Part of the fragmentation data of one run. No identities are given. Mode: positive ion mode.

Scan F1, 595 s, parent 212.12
<peaks>
<pt x="107.07" y="72"/>
<pt x="135.45" y="66"/>
<pt x="137.89" y="114"/>
<pt x="149.10" y="464"/>
<pt x="149.90" y="447"/>
<pt x="165.32" y="94"/>
<pt x="173.42" y="70"/>
<pt x="175.95" y="128"/>
<pt x="176.76" y="220"/>
<pt x="182.82" y="139"/>
<pt x="184.08" y="76"/>
<pt x="186.47" y="65"/>
<pt x="193.78" y="57"/>
<pt x="194.84" y="1000"/>
<pt x="199.37" y="44"/>
<pt x="200.73" y="48"/>
<pt x="210.23" y="55"/>
<pt x="211.73" y="156"/>
</peaks>

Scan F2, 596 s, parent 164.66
<peaks>
<pt x="69.73" y="82"/>
<pt x="116.74" y="120"/>
<pt x="117.60" y="97"/>
<pt x="119.29" y="40"/>
<pt x="120.44" y="91"/>
<pt x="122.84" y="110"/>
<pt x="131.79" y="190"/>
<pt x="132.57" y="501"/>
<pt x="133.63" y="736"/>
<pt x="146.58" y="255"/>
<pt x="147.78" y="287"/>
<pt x="149.59" y="1000"/>
<pt x="150.51" y="649"/>
<pt x="164.40" y="26"/>
</peaks>

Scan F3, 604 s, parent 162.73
<peaks>
<pt x="83.82" y="65"/>
<pt x="90.90" y="162"/>
<pt x="100.34" y="158"/>
<pt x="100.94" y="225"/>
<pt x="105.05" y="313"/>
<pt x="106.15" y="234"/>
<pt x="106.83" y="595"/>
<pt x="116.56" y="39"/>
<pt x="117.81" y="144"/>
<pt x="118.75" y="136"/>
<pt x="129.98" y="333"/>
<pt x="130.88" y="55"/>
<pt x="144.52" y="1000"/>
<pt x="147.65" y="274"/>
<pt x="148.56" y="430"/>
<pt x="162.91" y="612"/>
</peaks>

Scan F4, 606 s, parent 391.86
<peaks>
<pt x="112.52" y="50"/>
<pt x="148.90" y="1000"/>
<pt x="149.82" y="27"/>
<pt x="166.62" y="475"/>
<pt x="259.18" y="21"/>
<pt x="260.32" y="241"/>
<pt x="278.64" y="677"/>
</peaks>

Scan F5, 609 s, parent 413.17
<peaks>
<pt x="170.65" y="19"/>
<pt x="188.64" y="23"/>
<pt x="189.34" y="16"/>
<pt x="286.79" y="6"/>
<pt x="300.88" y="111"/>
<pt x="305.35" y="7"/>
<pt x="306.82" y="41"/>
<pt x="311.76" y="16"/>
<pt x="332.31" y="25"/>
<pt x="375.95" y="16"/>
<pt x="384.79" y="25"/>
<pt x="388.44" y="121"/>
<pt x="390.57" y="36"/>
<pt x="392.19" y="18"/>
<pt x="394.92" y="5"/>
<pt x="398.43" y="17"/>
<pt x="413.00" y="1000"/>
</peaks>

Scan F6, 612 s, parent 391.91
<peaks>
<pt x="112.45" y="26"/>
<pt x="148.89" y="1000"/>
<pt x="149.62" y="27"/>
<pt x="166.70" y="504"/>
<pt x="260.39" y="273"/>
<pt x="277.90" y="25"/>
<pt x="278.65" y="792"/>
<pt x="279.66" y="22"/>
</peaks>

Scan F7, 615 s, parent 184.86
<peaks>
<pt x="55.67" y="68"/>
<pt x="71.91" y="44"/>
<pt x="85.84" y="580"/>
<pt x="96.51" y="68"/>
<pt x="126.66" y="153"/>
<pt x="139.67" y="589"/>
<pt x="148.75" y="121"/>
<pt x="151.48" y="66"/>
<pt x="152.62" y="206"/>
<pt x="153.79" y="77"/>
<pt x="154.66" y="371"/>
<pt x="155.68" y="1000"/>
<pt x="156.79" y="696"/>
<pt x="157.62" y="47"/>
<pt x="165.83" y="52"/>
<pt x="166.74" y="796"/>
<pt x="169.36" y="62"/>
<pt x="184.90" y="332"/>
</peaks>

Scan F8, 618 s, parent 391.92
<peaks>
<pt x="112.52" y="36"/>
<pt x="148.89" y="1000"/>
<pt x="166.65" y="484"/>
<pt x="259.72" y="37"/>
<pt x="260.44" y="213"/>
<pt x="278.65" y="867"/>
</peaks>

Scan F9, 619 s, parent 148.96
<peaks>
<pt x="80.72" y="83"/>
<pt x="104.56" y="96"/>
<pt x="106.33" y="27"/>
<pt x="116.54" y="1000"/>
<pt x="120.62" y="167"/>
<pt x="129.98" y="57"/>
<pt x="132.33" y="38"/>
<pt x="134.34" y="894"/>
<pt x="138.57" y="285"/>
<pt x="148.82" y="342"/>
</peaks>

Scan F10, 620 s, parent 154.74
<peaks>
<pt x="92.83" y="86"/>
<pt x="94.84" y="141"/>
<pt x="96.72" y="59"/>
<pt x="107.08" y="345"/>
<pt x="108.81" y="336"/>
<pt x="113.01" y="492"/>
<pt x="122.81" y="192"/>
<pt x="126.66" y="1000"/>
<pt x="136.42" y="455"/>
<pt x="137.61" y="39"/>
<pt x="140.20" y="126"/>
<pt x="154.86" y="93"/>
</peaks>

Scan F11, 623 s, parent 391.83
<peaks>
<pt x="112.49" y="34"/>
<pt x="148.91" y="1000"/>
<pt x="149.90" y="27"/>
<pt x="166.66" y="463"/>
<pt x="167.63" y="30"/>
<pt x="259.03" y="30"/>
<pt x="260.36" y="232"/>
<pt x="278.00" y="74"/>
<pt x="278.68" y="708"/>
<pt x="279.77" y="39"/>
</peaks>

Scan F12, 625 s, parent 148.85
<peaks>
<pt x="99.93" y="50"/>
<pt x="101.64" y="54"/>
<pt x="102.55" y="64"/>
<pt x="104.73" y="45"/>
<pt x="116.55" y="1000"/>
<pt x="121.62" y="87"/>
<pt x="129.83" y="215"/>
<pt x="130.65" y="101"/>
<pt x="133.71" y="70"/>
<pt x="134.53" y="340"/>
<pt x="148.87" y="460"/>
</peaks>

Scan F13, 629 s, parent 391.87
<peaks>
<pt x="112.44" y="48"/>
<pt x="148.90" y="1000"/>
<pt x="149.90" y="31"/>
<pt x="166.67" y="418"/>
<pt x="259.49" y="39"/>
<pt x="260.45" y="196"/>
<pt x="277.82" y="54"/>
<pt x="278.67" y="684"/>
<pt x="279.60" y="28"/>
</peaks>

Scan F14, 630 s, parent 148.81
<peaks>
<pt x="104.67" y="158"/>
<pt x="113.69" y="54"/>
<pt x="114.82" y="47"/>
<pt x="115.78" y="157"/>
<pt x="116.60" y="1000"/>
<pt x="120.84" y="178"/>
<pt x="129.52" y="70"/>
<pt x="134.43" y="605"/>
<pt x="138.60" y="613"/>
<pt x="148.72" y="701"/>
</peaks>

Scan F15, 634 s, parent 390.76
<peaks>
<pt x="148.89" y="1000"/>
<pt x="166.65" y="488"/>
<pt x="259.45" y="37"/>
<pt x="260.41" y="179"/>
<pt x="278.65" y="721"/>
</peaks>

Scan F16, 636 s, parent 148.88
<peaks>
<pt x="72.70" y="39"/>
<pt x="84.83" y="47"/>
<pt x="105.06" y="25"/>
<pt x="106.59" y="53"/>
<pt x="116.57" y="1000"/>
<pt x="120.54" y="146"/>
<pt x="128.97" y="103"/>
<pt x="129.85" y="112"/>
<pt x="130.69" y="113"/>
<pt x="134.46" y="390"/>
<pt x="138.51" y="31"/>
<pt x="148.84" y="364"/>
</peaks>

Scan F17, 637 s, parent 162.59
<peaks>
<pt x="82.81" y="301"/>
<pt x="88.77" y="479"/>
<pt x="104.98" y="299"/>
<pt x="106.62" y="1000"/>
<pt x="119.81" y="182"/>
<pt x="129.70" y="191"/>
<pt x="130.70" y="221"/>
<pt x="144.68" y="197"/>
<pt x="145.82" y="141"/>
<pt x="147.79" y="447"/>
<pt x="148.60" y="574"/>
<pt x="162.25" y="753"/>
<pt x="162.88" y="84"/>
</peaks>

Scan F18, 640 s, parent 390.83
<peaks>
<pt x="148.90" y="1000"/>
<pt x="166.69" y="427"/>
<pt x="260.38" y="165"/>
<pt x="278.63" y="699"/>
</peaks>

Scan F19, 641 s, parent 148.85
<peaks>
<pt x="88.41" y="60"/>
<pt x="101.56" y="75"/>
<pt x="106.59" y="47"/>
<pt x="116.68" y="1000"/>
<pt x="120.60" y="130"/>
<pt x="127.44" y="61"/>
<pt x="129.81" y="93"/>
<pt x="130.81" y="154"/>
<pt x="134.46" y="591"/>
<pt x="138.66" y="61"/>
<pt x="148.79" y="367"/>
</peaks>

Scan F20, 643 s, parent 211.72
<peaks>
<pt x="69.74" y="71"/>
<pt x="82.79" y="51"/>
<pt x="84.08" y="41"/>
<pt x="148.79" y="1000"/>
<pt x="149.82" y="93"/>
<pt x="153.72" y="76"/>
<pt x="154.74" y="76"/>
<pt x="163.71" y="46"/>
<pt x="166.94" y="641"/>
<pt x="169.69" y="47"/>
<pt x="173.41" y="74"/>
<pt x="179.96" y="66"/>
<pt x="183.18" y="68"/>
<pt x="192.81" y="118"/>
<pt x="193.76" y="80"/>
<pt x="194.94" y="154"/>
<pt x="198.64" y="56"/>
<pt x="211.88" y="48"/>
</peaks>

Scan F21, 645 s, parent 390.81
<peaks>
<pt x="112.63" y="35"/>
<pt x="148.92" y="1000"/>
<pt x="162.98" y="29"/>
<pt x="166.66" y="643"/>
<pt x="259.28" y="24"/>
<pt x="260.29" y="158"/>
<pt x="278.61" y="841"/>
</peaks>

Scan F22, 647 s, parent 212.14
<peaks>
<pt x="73.72" y="800"/>
<pt x="83.69" y="534"/>
<pt x="148.89" y="135"/>
<pt x="150.05" y="183"/>
<pt x="156.89" y="501"/>
<pt x="158.54" y="220"/>
<pt x="167.81" y="184"/>
<pt x="170.96" y="242"/>
<pt x="174.90" y="156"/>
<pt x="176.70" y="124"/>
<pt x="180.71" y="218"/>
<pt x="183.69" y="281"/>
<pt x="193.70" y="178"/>
<pt x="194.74" y="1000"/>
<pt x="198.06" y="279"/>
</peaks>

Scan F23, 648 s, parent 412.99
<peaks>
<pt x="236.85" y="24"/>
<pt x="263.41" y="14"/>
<pt x="300.94" y="172"/>
<pt x="301.65" y="54"/>
<pt x="333.20" y="8"/>
<pt x="338.39" y="15"/>
<pt x="350.99" y="65"/>
<pt x="362.87" y="27"/>
<pt x="374.46" y="21"/>
<pt x="380.61" y="13"/>
<pt x="381.46" y="13"/>
<pt x="397.65" y="23"/>
<pt x="413.08" y="1000"/>
</peaks>

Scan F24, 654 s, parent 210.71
<peaks>
<pt x="108.80" y="29"/>
<pt x="124.93" y="45"/>
<pt x="140.90" y="82"/>
<pt x="148.79" y="1000"/>
<pt x="149.81" y="38"/>
<pt x="166.65" y="286"/>
<pt x="182.81" y="238"/>
<pt x="192.73" y="277"/>
<pt x="193.47" y="62"/>
<pt x="195.80" y="35"/>
<pt x="200.51" y="25"/>
<pt x="210.69" y="37"/>
</peaks>

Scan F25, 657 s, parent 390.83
<peaks>
<pt x="112.72" y="29"/>
<pt x="148.91" y="1000"/>
<pt x="166.62" y="628"/>
<pt x="180.58" y="40"/>
<pt x="260.37" y="187"/>
<pt x="277.99" y="22"/>
<pt x="278.67" y="746"/>
</peaks>

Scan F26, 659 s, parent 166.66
<peaks>
<pt x="73.76" y="31"/>
<pt x="92.56" y="56"/>
<pt x="105.06" y="115"/>
<pt x="106.12" y="99"/>
<pt x="110.90" y="48"/>
<pt x="119.84" y="127"/>
<pt x="120.84" y="118"/>
<pt x="133.68" y="20"/>
<pt x="134.66" y="430"/>
<pt x="136.65" y="114"/>
<pt x="137.80" y="165"/>
<pt x="139.01" y="55"/>
<pt x="147.75" y="154"/>
<pt x="148.71" y="1000"/>
<pt x="149.68" y="45"/>
<pt x="151.71" y="82"/>
<pt x="152.40" y="254"/>
<pt x="166.94" y="345"/>
</peaks>

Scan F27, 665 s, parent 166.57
<peaks>
<pt x="88.62" y="383"/>
<pt x="102.59" y="389"/>
<pt x="104.84" y="833"/>
<pt x="119.85" y="515"/>
<pt x="121.08" y="220"/>
<pt x="121.93" y="101"/>
<pt x="124.68" y="207"/>
<pt x="130.48" y="44"/>
<pt x="133.66" y="189"/>
<pt x="134.81" y="1000"/>
<pt x="138.97" y="392"/>
<pt x="148.67" y="592"/>
<pt x="149.43" y="112"/>
<pt x="150.39" y="238"/>
<pt x="151.54" y="102"/>
<pt x="152.47" y="976"/>
<pt x="166.19" y="70"/>
<pt x="166.84" y="591"/>
</peaks>

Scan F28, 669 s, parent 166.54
<peaks>
<pt x="104.44" y="63"/>
<pt x="108.82" y="151"/>
<pt x="119.86" y="385"/>
<pt x="120.65" y="71"/>
<pt x="122.62" y="50"/>
<pt x="124.87" y="109"/>
<pt x="130.71" y="50"/>
<pt x="134.60" y="565"/>
<pt x="138.82" y="330"/>
<pt x="148.17" y="370"/>
<pt x="148.88" y="375"/>
<pt x="149.73" y="33"/>
<pt x="151.60" y="146"/>
<pt x="152.57" y="1000"/>
<pt x="166.85" y="386"/>
</peaks>

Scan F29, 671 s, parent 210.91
<peaks>
<pt x="68.80" y="21"/>
<pt x="69.76" y="60"/>
<pt x="107.25" y="24"/>
<pt x="110.96" y="26"/>
<pt x="124.69" y="30"/>
<pt x="126.66" y="97"/>
<pt x="137.96" y="22"/>
<pt x="148.86" y="542"/>
<pt x="154.77" y="51"/>
<pt x="163.91" y="42"/>
<pt x="166.31" y="174"/>
<pt x="166.92" y="162"/>
<pt x="178.69" y="18"/>
<pt x="182.03" y="39"/>
<pt x="182.82" y="710"/>
<pt x="192.71" y="48"/>
<pt x="193.98" y="190"/>
<pt x="210.95" y="1000"/>
</peaks>

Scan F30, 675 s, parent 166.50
<peaks>
<pt x="82.62" y="116"/>
<pt x="103.54" y="112"/>
<pt x="104.90" y="101"/>
<pt x="119.91" y="403"/>
<pt x="120.81" y="208"/>
<pt x="124.66" y="41"/>
<pt x="130.72" y="90"/>
<pt x="134.54" y="348"/>
<pt x="137.69" y="81"/>
<pt x="138.75" y="258"/>
<pt x="147.54" y="36"/>
<pt x="148.68" y="1000"/>
<pt x="151.61" y="78"/>
<pt x="152.63" y="873"/>
<pt x="166.77" y="348"/>
</peaks>

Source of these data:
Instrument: LCQ Advantage
This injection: run type: medium control; treatment: taurolithocholic acid (TLCA)
Study: Biofilm inhibitor taurolithocholic acid alters colony morphology, specialized metabolism, and virulence of Pseudomonas aeruginosa
